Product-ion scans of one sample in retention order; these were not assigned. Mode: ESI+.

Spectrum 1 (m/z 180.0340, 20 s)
m/z;intensité
53.956;36
90.948;45
113.964;166
116.966;113
123.041;55
130.982;152
131.974;55
144.997;82
152.121;51
156.998;77
159.013;999
176.981;128

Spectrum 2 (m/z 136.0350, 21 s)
m/z;intensité
53.940;40
72.937;25
78.997;22
84.960;82
86.973;33
97.008;94
99.003;153
104.009;43
111.023;28
113.019;382
122.019;999
123.023;26
126.956;119
136.035;335

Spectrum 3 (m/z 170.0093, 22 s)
m/z;intensité
55.935;44
72.937;36
97.023;35
113.964;176
116.966;184
131.974;78
132.978;52
144.998;49
145.999;44
146.993;999
147.994;63
152.951;47
165.005;54

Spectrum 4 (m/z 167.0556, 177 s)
m/z;intensité
56.965;22
84.960;999
102.970;171
120.981;54
125.987;28
143.997;42
149.045;90
151.024;33
167.056;242

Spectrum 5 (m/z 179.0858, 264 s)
m/z;intensité
52.979;38
56.965;144
59.082;36
71.973;39
97.991;51
113.964;59
116.002;56
119.049;94
128.951;94
133.065;57
137.097;100
155.976;51
157.018;63
179.086;999

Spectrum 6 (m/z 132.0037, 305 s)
m/z;intensité
71.930;67
72.938;595
80.993;63
86.096;50
88.004;185
89.002;127
90.903;186
90.948;310
97.008;171
98.007;60
99.003;475
100.025;101
107.950;99
113.964;307
122.019;999

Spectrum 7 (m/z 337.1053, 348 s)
m/z;intensité
64.978;117
65.009;34
144.143;55
184.061;46
258.267;42
337.102;999

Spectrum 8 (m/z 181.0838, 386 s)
m/z;intensité
56.965;486
97.991;146
107.086;63
116.002;122
116.972;999
123.042;336
139.988;320
148.962;97
175.028;99
181.084;253

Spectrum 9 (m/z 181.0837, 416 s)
m/z;intensité
56.965;238
57.935;83
97.991;85
98.961;42
113.964;50
116.002;76
116.972;999
121.101;37
123.042;261
134.012;43
139.076;36
139.988;244
140.069;52
148.961;56
175.028;51
181.084;123

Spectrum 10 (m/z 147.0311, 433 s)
m/z;intensité
64.928;26
97.008;36
122.020;53
123.965;198
124.015;999
130.029;20
142.026;113
147.031;37

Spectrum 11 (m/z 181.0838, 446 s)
m/z;intensité
56.965;95
57.935;75
97.992;48
98.962;66
113.964;31
116.002;35
116.972;999
117.975;22
123.042;101
123.080;28
139.988;253
148.962;39
157.018;22
181.084;75

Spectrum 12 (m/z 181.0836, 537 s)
m/z;intensité
57.935;61
81.041;31
98.962;58
113.964;66
116.972;999
123.042;104
123.081;59
138.908;35
139.988;295
140.068;39
181.084;90

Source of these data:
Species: Pseudomonas psychrophila
Instrument: Q Exactive
Preparation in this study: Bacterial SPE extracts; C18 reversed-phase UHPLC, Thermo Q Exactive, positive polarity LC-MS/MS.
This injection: method: C18 RP, positive, Q Exactive; material: standard mix; run type: standard
Data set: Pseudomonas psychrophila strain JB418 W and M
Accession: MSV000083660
